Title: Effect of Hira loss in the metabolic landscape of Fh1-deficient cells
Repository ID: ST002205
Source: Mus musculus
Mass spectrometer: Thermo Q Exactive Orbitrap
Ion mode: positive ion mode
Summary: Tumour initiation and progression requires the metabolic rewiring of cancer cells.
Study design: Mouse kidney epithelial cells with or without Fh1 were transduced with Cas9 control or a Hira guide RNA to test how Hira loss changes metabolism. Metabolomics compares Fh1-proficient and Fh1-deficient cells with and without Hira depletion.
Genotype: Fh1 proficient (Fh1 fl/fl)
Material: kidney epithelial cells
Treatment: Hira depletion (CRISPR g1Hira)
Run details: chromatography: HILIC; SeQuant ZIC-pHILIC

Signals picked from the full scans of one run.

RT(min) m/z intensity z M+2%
7.15 422.183 5.6e5 - -
7.15 148.047 3.9e5 - -
7.15 212.114 3.7e5 - -
7.15 388.253 2.3e5 - -
7.15 248.169 2.1e5 - -
7.17 144.065 4.7e5 - -
7.17 164.070 3.1e5 - -
7.17 212.070 2.3e5 - -
7.19 141.066 5.7e5 - -
7.19 150.058 4.6e5 - -
7.19 323.174 3.4e5 - -
7.19 369.212 2.9e5 - -
7.19 209.069 2.2e5 - -
7.21 160.133 1.0e6 - -
7.21 193.133 4.1e5 - -
7.21 166.053 3.4e5 - -
7.21 79.228 2.9e5 - -
7.21 308.090 2.4e5 - -
7.21 330.154 2.1e5 - -
7.23 178.122 6.1e5 - -
7.23 212.129 2.3e5 - -
7.25 188.128 2.6e5 - -
7.25 122.096 2.4e5 - -
7.25 72.081 2.3e5 - -
7.27 206.140 2.1e5 - -
7.33 123.044 2.0e6 - -
7.33 144.102 5.8e5 - -
7.60 304.086 4.7e5 - -
7.60 287.060 2.6e5 - -
7.62 605.061 1.1e6 - -
7.64 472.554 2.2e5 - -
7.68 450.047 8.6e5 - -
7.68 417.554 2.5e5 - -
7.71 79.228 7.9e5 - -
7.71 555.054 7.1e5 - -
7.71 199.108 6.6e5 - -
7.71 556.052 5.3e5 1 -
7.71 339.047 3.1e5 - -
7.71 344.042 2.9e5 - -
7.71 365.549 2.2e5 - -
7.73 550.062 6.8e5 - -
7.73 419.551 3.4e5 - -
7.73 418.553 3.3e5 - -
7.73 197.092 2.3e5 - -
7.77 393.050 1.2e6 - -
7.77 447.050 5.2e5 - -
7.77 471.556 2.4e5 - -
7.79 656.067 5.4e5 - -
7.81 554.056 1.4e6 - -
7.81 342.044 1.3e6 - -
7.81 660.062 1.1e6 1 73
7.81 495.062 1.1e6 - -
7.81 283.049 8.4e5 - -
7.81 79.450 7.0e5 - -
7.81 395.047 7.0e5 - -
7.81 603.064 6.1e5 1 -
7.81 150.058 4.5e5 - -
7.81 606.060 3.6e5 - -
7.81 611.052 3.0e5 - -
7.81 874.071 3.0e5 1 -
7.81 452.044 2.8e5 - -
7.81 872.074 2.6e5 1 -
7.81 420.549 2.5e5 - -
7.81 185.096 2.4e5 - -
7.83 448.050 2.5e6 - -
7.83 336.052 2.1e6 - -
7.83 707.074 1.9e6 1 -
7.83 552.059 1.7e6 - -
7.83 391.053 1.4e6 - -
7.83 285.046 1.4e6 - -
7.83 553.057 1.4e6 - -
7.83 721.053 1.2e6 - -
7.83 442.059 1.2e6 - -
7.83 131.047 1.1e6 - -
7.83 607.058 1.1e6 1 67
7.83 130.050 1.1e6 - -
7.83 658.065 1.0e6 - -
7.83 551.061 9.8e5 - -
7.83 177.043 9.4e5 - -
7.83 287.043 9.3e5 - -
7.83 135.066 8.6e5 - -
7.83 179.040 8.4e5 - -
7.83 154.050 7.2e5 - -
7.83 79.007 7.1e5 - -
7.83 144.065 6.7e5 - -
7.83 389.056 5.9e5 - -
7.83 220.118 5.3e5 - -
7.83 505.047 4.9e5 - -
7.83 445.053 4.2e5 - -
7.83 289.040 3.3e5 - -
7.83 79.672 3.3e5 - -
7.83 78.785 3.2e5 - -
7.83 723.051 3.2e5 - -
7.83 181.037 3.0e5 - -
7.83 500.053 2.7e5 - -
7.83 397.044 2.2e5 - -
7.85 664.056 4.9e5 - -
7.89 127.050 3.1e5 - -
7.89 308.091 2.7e5 - -
7.89 153.066 2.4e5 - -
7.91 112.087 2.0e6 - -
7.91 205.068 5.6e5 - -
7.93 239.138 1.9e6 - -
7.93 212.112 5.2e5 - -
7.93 288.143 4.7e5 - -
7.93 364.116 4.5e5 - -
7.93 162.043 2.9e5 - -
7.93 245.149 2.9e5 - -
7.93 135.101 2.9e5 - -
7.93 289.139 2.9e5 - -
7.93 174.992 2.8e5 - -
7.93 181.097 2.2e5 - -
7.95 117.066 2.1e6 - -
7.95 74.097 2.0e6 - -
7.95 257.149 1.9e6 1 -
7.95 148.097 1.5e6 - -
7.95 141.066 1.4e6 - -
7.95 323.174 1.2e6 - -
7.95 123.055 1.2e6 - -
7.95 82.053 8.1e5 - -
7.95 113.071 7.7e5 - -
7.95 139.050 7.6e5 - -
7.95 147.022 7.2e5 - -
7.95 149.023 6.8e5 - -
7.95 111.117 6.7e5 - -
7.95 228.123 6.2e5 - -
7.95 130.086 5.8e5 - -
7.95 172.097 5.7e5 - -
7.95 130.123 5.5e5 - -
7.95 100.112 5.4e5 - -
7.95 89.071 5.0e5 - -
7.95 88.112 4.9e5 - -
7.95 97.040 4.8e5 - -
7.95 212.075 4.1e5 - -
7.95 114.055 3.9e5 - -
7.95 100.076 3.6e5 - -
7.95 101.060 3.5e5 - -
7.95 99.055 3.4e5 - -
7.95 102.055 3.2e5 - -
7.95 102.091 3.1e5 - -
7.95 129.102 2.9e5 - -
7.95 200.173 2.5e5 - -
7.95 212.069 2.4e5 - -
7.95 163.053 2.4e5 - -
7.95 167.081 2.4e5 - -
7.95 199.180 2.4e5 - -
7.95 253.179 2.3e5 - -
7.95 256.165 2.3e5 - -
7.95 187.097 2.2e5 - -
7.95 76.039 2.1e5 - -
7.97 400.243 2.5e6 1 -
7.97 383.217 2.2e6 - -
7.97 132.065 9.5e5 - -
7.97 141.113 5.8e5 - -
7.97 98.983 5.2e5 - -
7.97 391.284 4.1e5 - -
7.97 353.206 4.0e5 - -
7.97 297.159 3.9e5 1 -
7.97 224.185 2.6e5 - -
7.97 343.153 2.3e5 - -
7.97 326.159 2.2e5 - -
7.97 359.184 2.1e5 - -
7.99 409.176 1.2e6 1 -
7.99 386.195 7.7e5 - -
7.99 313.175 6.2e5 - -
7.99 276.066 5.6e5 - -
7.99 276.196 5.2e5 - -
7.99 244.118 4.2e5 - -
7.99 428.274 3.8e5 - -
7.99 235.154 2.7e5 - -
7.99 285.181 2.2e5 - -
8.00 262.143 3.0e5 - -
8.02 377.140 5.9e5 - -
8.02 149.071 2.1e5 - -
8.04 249.108 4.1e5 - -
8.04 156.138 3.0e5 - -
8.04 184.097 2.2e5 - -
8.06 384.221 4.2e5 - -
8.06 136.062 3.7e5 - -
8.06 414.259 3.3e5 - -
8.06 509.184 2.1e5 - -
8.08 230.113 4.3e5 - -
8.08 232.117 4.0e5 - -
8.08 140.011 4.0e5 - -
8.08 212.114 3.8e5 - -
8.08 218.102 3.1e5 - -
8.08 206.140 2.3e5 - -
8.10 126.055 5.6e5 - -
8.10 158.081 5.5e5 - -
8.10 286.201 4.2e5 - -
8.10 372.065 2.4e5 - -
8.10 441.201 2.3e5 - -
8.12 98.984 5.0e5 - -
8.12 332.999 4.2e5 - -
8.12 275.258 2.5e5 - -
8.12 180.159 2.1e5 - -
8.14 440.205 7.0e5 - -
8.14 299.161 3.2e5 - -
8.14 185.092 2.9e5 - -
8.14 188.092 2.4e5 - -
8.14 374.062 2.3e5 - -
8.16 261.159 3.0e5 - -
8.16 240.170 2.4e5 - -
8.18 204.087 8.7e5 - -
8.18 217.107 3.8e5 - -
8.20 212.127 2.8e5 - -
8.22 90.055 2.0e6 - -
8.22 241.154 1.2e6 1 -
8.22 305.251 4.6e5 - -
8.22 212.071 3.7e5 - -
8.22 332.185 3.6e5 - -
8.22 212.121 3.4e5 - -
8.22 301.142 3.3e5 - -
8.22 243.137 3.3e5 - -
8.22 212.060 3.1e5 - -
8.22 147.076 3.0e5 - -
8.22 151.087 2.6e5 - -
8.22 248.169 2.3e5 - -
8.22 202.180 2.2e5 - -
8.22 221.138 2.2e5 - -
8.24 79.021 2.4e6 - -
8.24 88.076 1.8e6 - -
8.24 370.233 3.7e5 - -
8.24 180.102 2.6e5 - -
8.24 191.110 2.3e5 - -
8.24 130.159 2.3e5 - -
8.26 212.111 7.4e5 - -
8.26 157.097 7.2e5 - -
8.26 98.983 5.0e5 - -
8.26 401.194 3.6e5 - -
8.26 445.665 2.5e5 - -
8.26 249.123 2.5e5 - -
8.26 207.065 2.4e5 - -
8.28 204.098 8.7e5 - -
8.28 346.031 4.1e5 - -
8.28 136.087 3.6e5 - -
8.28 145.097 3.5e5 - -
8.28 177.054 3.3e5 - -
8.28 227.139 3.2e5 - -
8.28 415.185 3.2e5 - -
8.28 333.168 3.1e5 - -
8.28 109.076 3.1e5 - -
8.28 189.106 2.8e5 - -
8.28 155.081 2.6e5 - -
8.28 187.071 2.5e5 - -
8.28 246.181 2.3e5 - -
8.30 446.168 1.2e6 - -
8.30 458.215 7.6e5 1 -
8.30 198.112 3.3e5 - -
8.30 199.180 2.3e5 - -
8.30 183.101 2.1e5 - -
8.31 229.118 2.2e6 - -
8.31 365.206 6.2e5 - -
8.33 486.280 5.1e5 - -
8.33 385.196 3.9e5 - -
8.33 169.097 3.0e5 - -
8.33 445.195 2.9e5 - -
8.33 171.096 2.6e5 - -
8.33 171.104 2.2e5 - -
8.33 427.154 2.2e5 - -
8.35 247.057 1.3e6 - -
8.35 120.081 4.0e5 - -
8.35 226.107 3.8e5 - -
8.35 127.086 3.4e5 - -
8.35 480.126 3.3e5 - -
8.35 302.070 3.1e5 - -
8.35 212.015 2.6e5 - -
8.35 414.140 2.4e5 - -
8.35 165.102 2.2e5 - -
8.37 106.086 2.6e6 - -
8.37 160.097 1.2e6 - -
8.37 105.074 8.3e5 - -
8.37 336.180 3.7e5 - -
8.37 154.086 2.6e5 - -
8.37 172.110 2.4e5 - -
8.37 86.096 2.4e5 - -
8.37 430.070 2.3e5 - -
8.39 190.107 1.9e6 - -
8.39 113.090 6.3e5 - -
8.39 212.073 4.6e5 - -
8.39 518.113 3.2e5 - -
8.39 230.121 2.7e5 - -
8.39 290.134 2.6e5 - -
8.39 205.068 2.5e5 - -
8.39 271.165 2.4e5 - -
8.41 317.172 3.4e5 - -
8.41 202.107 2.4e5 - -
8.41 101.060 2.2e5 - -
8.43 234.108 3.4e5 - -
8.43 176.092 3.3e5 - -
8.43 213.112 2.8e5 - -
8.45 79.021 2.3e6 - -
8.45 88.076 1.9e6 - -
8.45 134.081 9.1e5 - -
8.45 252.996 8.3e5 - -
8.45 180.086 8.0e5 - -
8.45 298.096 6.9e5 - -
8.45 111.055 6.0e5 - -
8.45 316.162 5.5e5 - -
8.45 212.066 3.0e5 - -
8.45 86.096 2.8e5 - -
8.45 317.154 2.8e5 - -
8.45 222.170 2.4e5 - -
8.45 447.690 2.2e5 - -
8.45 190.957 2.2e5 - -
8.45 94.065 2.1e5 - -
8.45 170.129 2.1e5 - -
8.47 187.107 1.4e6 - -
8.47 129.066 7.7e5 - -
8.47 146.081 7.4e5 - -
8.47 231.133 7.0e5 - -
8.47 186.221 5.2e5 - -
8.47 344.034 5.0e5 - -
8.47 308.091 4.1e5 - -
8.47 331.201 2.8e5 - -
8.47 129.102 2.5e5 - -
8.47 374.062 2.4e5 - -
8.49 405.199 1.1e6 - -
8.49 142.086 5.5e5 - -
8.49 231.124 5.4e5 - -
8.49 332.005 4.6e5 - -
8.49 122.081 4.4e5 - -
8.49 205.143 4.2e5 - -
8.49 173.092 2.7e5 - -
8.49 448.163 2.6e5 - -
8.49 126.091 2.3e5 - -
8.51 148.097 1.5e6 - -
8.51 344.090 8.6e5 - -
8.51 445.665 3.8e5 - -
8.51 307.026 2.2e5 - -
8.51 257.124 2.2e5 - -
8.53 198.124 5.6e5 - -
8.53 550.708 4.8e5 - -
8.53 486.222 2.8e5 - -
8.53 265.166 2.5e5 - -
8.55 216.066 8.3e5 - -
8.55 92.071 3.3e5 - -
8.55 237.169 2.6e5 - -
8.55 244.079 2.6e5 - -
8.55 611.183 2.5e5 - -
8.55 492.117 2.1e5 - -
8.57 193.095 9.2e5 - -
8.57 195.122 4.6e5 - -
8.57 168.113 4.5e5 - -
8.57 405.172 3.5e5 - -
8.57 205.037 2.7e5 - -
8.57 170.081 2.6e5 - -
8.57 758.220 2.5e5 - -
8.57 596.091 2.5e5 - -
8.58 270.148 2.5e6 - -
8.58 656.251 2.3e6 1 15
8.58 339.620 1.2e6 - -
8.58 168.069 1.1e6 - -
8.58 166.086 1.0e6 - -
8.58 166.053 8.2e5 - -
8.58 461.138 8.1e5 - -
8.58 386.146 7.0e5 - -
8.58 400.143 6.8e5 - -
8.58 215.102 6.3e5 - -
8.58 252.048 6.2e5 - -
8.58 225.134 5.6e5 - -
8.58 596.215 5.5e5 - -
8.58 168.077 5.0e5 - -
8.58 129.138 4.8e5 - -
8.58 344.227 3.8e5 - -
8.58 225.123 3.4e5 - -
8.58 72.081 3.1e5 - -
8.58 259.092 2.8e5 - -
8.58 388.253 2.7e5 - -
8.58 579.275 2.5e5 - -
8.60 385.128 6.0e5 - -
8.60 246.133 3.2e5 - -
8.60 235.075 2.5e5 - -
8.62 213.094 2.6e6 - -
8.62 88.076 1.6e6 - -
8.62 601.192 4.6e5 - -
8.62 421.199 3.7e5 - -
8.64 236.072 2.8e6 - -
8.64 275.103 2.1e6 1 -
8.64 120.061 1.6e6 - -
8.64 212.111 8.7e5 - -
8.64 488.177 8.5e5 - -
8.64 120.059 6.2e5 - -
8.64 396.168 6.1e5 - -
8.64 505.221 5.3e5 - -
8.64 438.178 4.7e5 - -
8.64 330.096 3.6e5 - -
8.66 308.114 1.6e6 - -
8.66 578.273 6.0e5 - -
8.66 280.121 4.1e5 - -
8.66 97.076 3.9e5 - -
8.66 196.073 3.6e5 - -
8.68 391.101 1.3e6 - -
8.68 158.154 3.9e5 - -
8.68 286.139 3.5e5 - -
8.70 161.092 2.5e6 - -
8.70 276.191 2.2e6 - -
8.70 502.275 1.6e6 1 -
8.70 212.081 1.5e6 - -
8.70 385.153 8.8e5 - -
